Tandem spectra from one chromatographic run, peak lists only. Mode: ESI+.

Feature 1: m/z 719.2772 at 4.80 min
719.2732=10000;
716.9622=158;
701.5503=353;
677.2590=126;
661.5158=125;
659.2657=374;
659.2286=125;
391.1451=88;
367.0932=124;
184.0738=2152

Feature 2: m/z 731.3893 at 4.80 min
731.3919=10000;
713.5238=709;
713.4824=886;
643.2980=1599;
555.5109=626;
111.0921=7251

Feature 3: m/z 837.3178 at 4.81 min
837.3174=10000;
643.2902=9849;
217.0189=2069

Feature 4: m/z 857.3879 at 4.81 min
857.3842=4209;
237.0840=10000;
195.0357=2363

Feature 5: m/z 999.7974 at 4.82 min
999.7936=10000;
982.8173=406;
982.7731=2769;
715.5194=9238;
465.3434=511;
349.2634=423;
291.2172=383;
233.1741=533;
175.1319=561

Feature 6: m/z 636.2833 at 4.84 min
621.3397=1864;
621.3096=6523;
621.2852=2561;
621.2686=1398;
619.3020=10000;
619.2764=5698;
576.0269=1345;
509.1913=1265;
509.1673=2319;
509.1521=1265;
453.1323=796;
337.1743=1030;
337.1536=5063;
184.0780=1775

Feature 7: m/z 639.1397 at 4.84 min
622.3118=10000;
621.3100=1509;
566.2510=3521;
565.2482=981;
510.1880=3347;
509.1851=2048;
454.1266=1033;
453.1229=786;
336.1818=784;
335.1782=701;
280.1185=482;
279.1155=657;
272.2100=465;
223.0526=625

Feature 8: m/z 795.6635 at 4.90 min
795.6648=6177;
778.6420=3093;
483.3525=10000;
291.2172=418;
233.1748=687;
175.1329=864;
117.0914=444

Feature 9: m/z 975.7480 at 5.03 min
975.7464=10000;
958.7139=2866;
691.4598=6997

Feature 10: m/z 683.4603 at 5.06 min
683.4603=10000;
666.4168=441;
623.4440=1334;
623.4103=213;
623.3425=711;
623.3122=711;
623.2856=818;
623.2426=907;
622.3113=746;
621.2717=533;
494.3850=285;
384.2322=335;
195.0356=517;
59.0645=728

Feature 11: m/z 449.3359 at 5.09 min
432.3653=626;
431.4163=1683;
431.3993=2818;
368.3378=1012;
255.1033=602;
255.0070=1173;
254.1038=751;
253.0874=600;
244.8283=943;
197.0468=899;
196.0430=923;
195.0361=2314;
116.9726=692;
59.0627=10000

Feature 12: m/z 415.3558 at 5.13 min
415.3539=10000;
398.3013=864;
355.3686=816;
341.3121=1099;
221.0891=805;
205.1202=1494;
191.1062=3108;
177.1032=792;
177.0889=1677;
163.0753=829;
151.0733=4055;
116.9732=819;
111.0411=798;
95.0905=896

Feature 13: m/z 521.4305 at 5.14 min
447.2936=4428;
427.3523=1443;
195.0361=7315;
59.0644=10000

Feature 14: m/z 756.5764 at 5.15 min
721.5994=693;
698.5287=10000;
697.5205=1181;
639.4602=4240;
638.4496=1434;
545.5060=4537;
545.4803=1205;
515.4568=1327;
514.4606=2594;
514.4365=585;
327.3051=560;
259.2334=664;
184.0744=4562;
137.1353=604

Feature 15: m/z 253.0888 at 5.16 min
253.0904=1166;
195.0365=10000;
134.9783=650;
116.9685=7197;
59.0630=3933

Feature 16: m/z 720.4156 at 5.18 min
720.4114=10000;
675.5287=445;
617.4464=142;
617.4217=425;
195.0364=80;
185.0822=155;
184.0713=464;
100.1138=1003;
83.0890=156

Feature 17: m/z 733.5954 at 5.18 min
733.5944=1472;
675.5403=10000;
184.0726=3394

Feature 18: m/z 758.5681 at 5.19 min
758.5615=10000;
698.5271=5210;
697.5395=334;
639.4767=293;
639.4514=612;
515.4587=473;
184.0737=2247

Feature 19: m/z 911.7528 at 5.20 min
911.7502=6670;
894.7226=2898;
599.4348=10000;
291.2192=442;
233.1733=551;
175.1332=617

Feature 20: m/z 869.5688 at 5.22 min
869.5618=1338;
675.5421=10000;
184.0744=2407

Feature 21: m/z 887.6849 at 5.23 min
887.6923=10000;
870.6693=5557;
870.5336=443;
697.5588=397;
603.4075=9624;
559.3785=427;
277.2153=559

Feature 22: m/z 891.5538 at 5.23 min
891.5605=1246;
697.5238=10000;
638.4409=1304

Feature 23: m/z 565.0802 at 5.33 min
565.0824=456;
371.0519=10000;
353.0461=832;
329.0064=1245;
268.9477=540;
195.0365=2561

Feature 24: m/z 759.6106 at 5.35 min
759.6029=1799;
701.5571=10000;
184.0735=3313

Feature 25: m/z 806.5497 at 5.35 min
806.5479=10000;
748.5480=797;
724.5440=1205;
706.4705=210;
665.4684=194;
661.4619=2222;
650.4282=338;
623.4888=135;
621.4337=166;
550.3435=215;
541.4632=146;
537.3450=244;
222.0873=131;
184.0727=1868

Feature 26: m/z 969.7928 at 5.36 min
969.7869=8726;
952.7603=2917;
657.4752=10000;
233.1739=604;
175.1315=655

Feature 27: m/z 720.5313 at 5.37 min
720.5350=10000;
690.9996=456;
690.9677=131;
680.4322=405;
661.4539=122;
628.9969=138;
621.3420=1157;
621.3047=125;
518.5042=605;
518.4747=260;
500.4857=741;
461.7940=285;
184.0733=754;
100.1143=310

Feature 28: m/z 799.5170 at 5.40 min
799.5264=10000;
782.6141=1015;
740.4680=215;
680.4276=237;
650.4135=104;
605.0684=107;
515.3574=1450;
503.2920=138;
444.2164=293;
411.0457=464;
403.2305=114;
219.1735=86;
217.0171=358;
184.0738=166

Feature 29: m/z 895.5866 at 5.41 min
895.5818=1919;
701.5540=10000;
184.0736=1854

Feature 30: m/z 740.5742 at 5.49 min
723.5620=1151;
723.5270=767;
711.5366=3931;
709.0416=1519;
681.4817=1365;
681.4436=4220;
680.3588=6203;
679.3162=1115;
638.4696=1441;
557.5106=1010;
459.2436=917;
368.0363=821;
195.0415=930;
184.0739=10000

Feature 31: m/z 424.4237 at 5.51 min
407.3377=792;
394.2812=468;
364.7569=2661;
364.2571=10000;
355.7512=851;
355.2542=3274;
252.1515=436;
251.2578=498;
250.2533=952;
239.1444=1345;
222.0214=848;
184.0770=550;
162.9475=1761;
59.0631=4197

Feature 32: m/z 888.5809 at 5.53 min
888.5786=10000;
871.5690=222;
830.5701=1549;
828.5279=719;
828.4991=325;
828.4558=286;
812.4447=351;
803.5353=1990;
712.5545=384;
711.5455=292;
694.5323=632;
611.5362=305;
442.3066=252;
184.0739=622

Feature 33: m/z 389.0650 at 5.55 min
389.0649=648;
371.0542=2281;
195.0360=10000;
134.9792=436;
116.9684=2998

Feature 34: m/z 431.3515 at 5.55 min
237.0831=10000;
205.1182=559;
195.0355=7817;
177.0893=448;
167.0956=955;
167.0697=1617;
166.0959=1766;
165.0915=2334;
164.1135=594;
151.0728=506;
116.9684=2301

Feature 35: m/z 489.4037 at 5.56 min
489.4074=10000;
431.3419=487;
297.0477=303;
295.1462=302;
237.0817=1420;
195.0323=1375;
116.9683=190;
59.0629=1938

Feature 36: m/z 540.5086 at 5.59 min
540.5104=10000;
523.4226=687;
346.3306=559;
327.2029=3803;
195.0483=629;
195.0371=824;
133.0842=866;
89.0663=992;
59.0625=1641

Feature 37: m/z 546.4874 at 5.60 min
546.4850=9795;
427.0124=548;
175.0217=439;
100.1128=10000

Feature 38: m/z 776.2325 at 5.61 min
776.2300=10000;
741.1993=1579;
730.5445=904;
717.4435=4293;
593.4545=4180;
503.1085=1177;
445.1282=2327;
429.0900=2500;
371.1013=4074;
355.0696=3754;
341.0192=1710;
297.0850=738;
281.0519=1750;
184.0728=970

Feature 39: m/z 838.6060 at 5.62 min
838.6038=2007;
780.5518=10000;
753.5273=854;
184.0737=992

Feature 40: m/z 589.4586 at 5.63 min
589.4595=10000;
529.3364=1392;
529.0864=348;
395.3127=401;
395.0713=3350;
201.0431=679;
195.0355=141;
177.1614=201;
59.0632=1425

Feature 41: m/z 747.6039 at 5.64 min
747.5984=10000;
742.5792=298;
742.5364=412;
741.5469=663;
730.5616=386;
730.5253=250;
729.5715=250;
694.4688=266;
689.5542=3147;
689.5149=432;
682.4623=307;
569.4490=240;
553.4043=703;
184.0736=5527

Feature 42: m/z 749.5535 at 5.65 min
749.5452=10000;
747.1368=132;
710.4125=107;
709.4122=193;
691.5633=190;
690.5165=103;
690.4779=1813;
566.4872=1420;
547.4646=304;
502.3209=306;
450.3033=250;
450.2851=196;
185.0795=215;
184.0741=583

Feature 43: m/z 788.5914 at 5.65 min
788.5896=2223;
730.5360=10000;
184.0735=1616

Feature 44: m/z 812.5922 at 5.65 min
812.5911=4026;
754.5350=10000;
184.0732=1511

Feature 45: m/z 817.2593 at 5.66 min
817.2622=10000;
799.0743=426;
759.5667=1940;
758.5573=1245;
758.4718=332;
752.4972=720;
730.5750=489;
730.5424=2496;
730.5129=599;
623.0446=376;
605.0187=445;
219.1725=468;
184.0720=1565;
59.0631=734

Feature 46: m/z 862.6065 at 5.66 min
862.6049=1459;
804.5519=10000;
184.0733=1058

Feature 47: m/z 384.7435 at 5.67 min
367.3628=1549;
337.2106=795;
337.1975=1029;
319.2283=412;
319.1954=10000;
267.1624=802;
86.0983=509

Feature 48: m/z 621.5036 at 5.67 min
621.5043=10000;
586.2991=290;
565.2500=569;
561.3521=567;
556.2571=282;
543.3383=314;
509.1980=1013;
453.1188=382;
446.3539=379;
279.1174=475;
195.0379=752;
184.0835=304;
184.0696=278;
104.1064=336

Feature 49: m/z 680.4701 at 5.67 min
680.4745=2639;
663.5034=1298;
663.4526=10000;
607.3870=3983;
551.3363=1806;
551.3115=442;
495.2880=523;
495.2638=1129;
495.2496=733;
439.2039=739;
59.0618=1463

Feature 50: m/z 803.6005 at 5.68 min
786.5579=688;
786.5258=1375;
752.5138=482;
744.4598=2825;
730.4518=438;
620.4963=573;
620.4697=2504;
598.4968=475;
569.4435=464;
221.1831=1900;
220.1787=6790;
219.1747=8561;
184.0738=10000

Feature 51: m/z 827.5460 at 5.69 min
827.5369=10000;
824.8802=107;
809.5920=345;
809.5636=72;
769.5576=118;
768.5204=120;
768.4625=1580;
767.4528=157;
644.4702=1271;
643.4788=171;
643.4498=81;
622.5006=91;
621.5035=95;
184.0723=401

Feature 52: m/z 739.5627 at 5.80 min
739.5669=10000;
725.5569=203;
704.5798=102;
680.4903=1024;
598.5007=502;
556.4992=2046;
184.0729=320;
146.9794=106

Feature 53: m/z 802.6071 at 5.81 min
785.5261=2315;
743.4599=1148;
619.4659=1076;
220.1777=4893;
219.1747=10000

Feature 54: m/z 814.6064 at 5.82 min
814.6001=1726;
756.5514=10000;
184.0737=1514

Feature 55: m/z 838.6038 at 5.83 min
838.6042=1465;
780.5507=10000;
184.0736=1307

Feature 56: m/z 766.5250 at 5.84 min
757.5687=1828;
749.5143=970;
725.5627=795;
725.5372=1550;
707.4636=1374;
703.5796=1331;
666.4876=1448;
625.5650=1329;
625.5150=7145;
583.4750=677;
577.5150=10000;
264.2722=1176;
184.0740=7800;
125.0027=668

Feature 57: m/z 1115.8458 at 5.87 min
1115.8302=10000;
1085.8352=797;
1085.7819=478;
803.5364=686;
802.5697=411;
802.5373=1199;
743.4758=495;
726.5660=4238;
726.5364=1565;
725.5539=9839;
703.5772=1813;
667.4794=1625;
666.4836=1093;
542.4963=563

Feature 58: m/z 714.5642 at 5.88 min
704.5867=825;
703.5719=10000;
666.4805=3176;
573.4832=1041;
542.4919=2468;
184.0734=3435

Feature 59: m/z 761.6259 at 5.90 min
761.6215=1544;
703.5729=10000;
184.0741=3091

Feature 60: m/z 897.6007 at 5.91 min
897.5997=1848;
703.5731=10000;
184.0741=1975

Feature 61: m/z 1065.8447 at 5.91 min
1065.8451=2712;
726.5470=516;
725.5531=7222;
703.5736=10000;
666.4873=2091;
184.0730=1893

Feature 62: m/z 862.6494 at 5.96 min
844.6132=10000;
682.5580=487;
538.5179=1688;
520.5082=9009;
502.4973=1385;
264.2690=2751

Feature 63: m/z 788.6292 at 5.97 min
788.6207=10000;
782.5677=498;
730.5386=568;
728.5251=225;
647.4984=3772;
603.5338=2450;
184.0748=2242

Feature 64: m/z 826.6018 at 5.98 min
826.5968=4966;
768.5503=10000;
184.0740=1726

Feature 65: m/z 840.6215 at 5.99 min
840.6185=1415;
782.5659=10000;
184.0748=1302

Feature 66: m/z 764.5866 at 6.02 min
706.5369=10000;
623.5008=3694;
184.0737=2186

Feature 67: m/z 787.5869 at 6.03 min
787.5916=7598;
729.5895=10000;
184.0729=3594

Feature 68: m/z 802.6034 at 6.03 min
744.5504=10000;
743.4600=512;
619.4726=522;
184.0733=1554

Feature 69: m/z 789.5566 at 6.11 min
789.5530=10000;
771.5090=249;
731.5997=1108;
731.5581=511;
730.5219=247;
729.5821=501;
648.5237=2988;
606.4984=191;
604.5372=1428;
603.5325=468;
551.3373=277;
479.3340=260;
478.3282=460;
184.0734=1192

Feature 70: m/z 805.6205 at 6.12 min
782.5750=1554;
746.4785=4027;
745.4767=653;
622.4894=3293;
621.4877=755;
600.5086=553;
184.0738=10000

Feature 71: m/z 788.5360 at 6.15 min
788.5440=10000;
770.4884=140;
730.6031=492;
730.5782=158;
730.5553=192;
730.5268=151;
728.5709=260;
647.5017=1205;
623.5063=227;
603.5338=2080;
550.3403=282;
478.3321=412;
476.3202=188;
184.0732=1144

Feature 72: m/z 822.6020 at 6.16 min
822.5923=10000;
806.5615=834;
764.5558=2350;
184.0737=1936

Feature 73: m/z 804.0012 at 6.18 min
784.5870=1663;
784.5585=1693;
783.5692=9165;
782.5709=7269;
745.5511=1137;
745.4660=766;
185.0756=1156;
184.0727=10000;
125.0010=440

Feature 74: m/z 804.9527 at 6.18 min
785.5858=1329;
784.5947=793;
784.5648=3075;
783.5707=2972;
782.5801=758;
782.5467=1590;
781.5413=568;
746.5515=833;
745.4771=3771;
621.4785=3938;
186.0797=693;
185.0785=530;
184.0735=10000;
146.9836=534

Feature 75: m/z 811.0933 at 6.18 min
806.5586=463;
186.0771=2322;
185.0772=3539;
184.0729=10000;
125.0005=404

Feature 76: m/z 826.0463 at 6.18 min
826.0436=10000;
823.3982=258;
807.5686=506;
806.5745=367;
772.5339=350;
697.9471=190;
697.9290=292;
623.5020=370;
551.3263=440;
550.3217=1097;
479.3342=475;
478.3297=1079;
367.1908=215;
184.0728=342

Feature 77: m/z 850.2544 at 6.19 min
850.2462=10000;
815.2180=1635;
519.1430=377;
503.1057=594;
445.1182=1821;
429.0885=1443;
371.1025=2947;
355.0695=4084;
341.0157=1144;
297.0826=421;
281.0523=1014;
267.0011=468;
223.0639=402;
184.0733=367

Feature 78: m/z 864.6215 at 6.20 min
864.6199=1272;
806.5652=10000;
184.0744=1172

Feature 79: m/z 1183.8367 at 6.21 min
1183.8430=10000;
832.6024=969;
828.5605=2108;
807.5815=2168;
806.5626=3186;
805.5558=1135;
804.5504=9980;
783.5901=865;
783.5585=1016;
782.5654=8101;
780.5462=2666;
718.5887=2820;
717.5889=2988;
184.0759=1851

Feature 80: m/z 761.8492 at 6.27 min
759.1353=799;
187.0806=586;
186.0784=4048;
185.0768=5286;
184.0740=10000

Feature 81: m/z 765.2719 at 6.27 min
624.5054=10000;
623.4967=1582;
580.5362=1733

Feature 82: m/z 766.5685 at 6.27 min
766.5661=7729;
758.5672=10000;
625.5095=3086;
624.5035=446;
581.5436=486;
184.0737=2686

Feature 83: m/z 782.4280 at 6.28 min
780.0627=1895;
496.3397=757;
185.0684=512;
184.9633=744;
184.8503=461;
184.0737=10000;
125.0005=980;
86.0980=433

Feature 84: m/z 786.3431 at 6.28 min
784.0834=533;
502.3260=445;
187.0800=1102;
186.0768=4460;
185.0765=4235;
184.0731=10000

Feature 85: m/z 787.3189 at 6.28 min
785.0567=735;
782.5975=1223;
782.5663=7217;
782.5297=733;
759.5888=964;
758.6099=1204;
758.5787=5109;
758.5489=2493;
646.4902=667;
646.4535=444;
187.0801=1794;
186.0788=4982;
185.0767=3840;
184.0748=10000

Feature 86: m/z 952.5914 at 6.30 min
952.5945=2386;
758.5679=10000;
184.0735=1019

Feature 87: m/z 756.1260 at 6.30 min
185.0704=447;
184.0732=10000

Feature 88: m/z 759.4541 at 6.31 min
757.1375=2122;
497.3412=599;
496.3377=467;
185.0752=3566;
184.9624=729;
184.8507=536;
184.0731=10000;
125.0005=1154;
86.0979=492

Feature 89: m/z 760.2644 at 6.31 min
758.1356=788;
186.0780=1744;
185.0764=4130;
184.0736=10000;
125.0006=684

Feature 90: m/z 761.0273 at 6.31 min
758.1422=412;
186.0777=1683;
185.0766=3692;
184.0737=10000;
124.9999=577

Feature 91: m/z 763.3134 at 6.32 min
759.5804=711;
758.5694=663;
623.5106=472;
188.0844=909;
187.0820=1714;
186.0773=5964;
185.0775=4631;
184.0731=10000;
124.9992=651

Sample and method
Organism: Homo sapiens
Sample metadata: clinical group: healthy control; method: positive mode QTOF; material: fasted plasma
Study: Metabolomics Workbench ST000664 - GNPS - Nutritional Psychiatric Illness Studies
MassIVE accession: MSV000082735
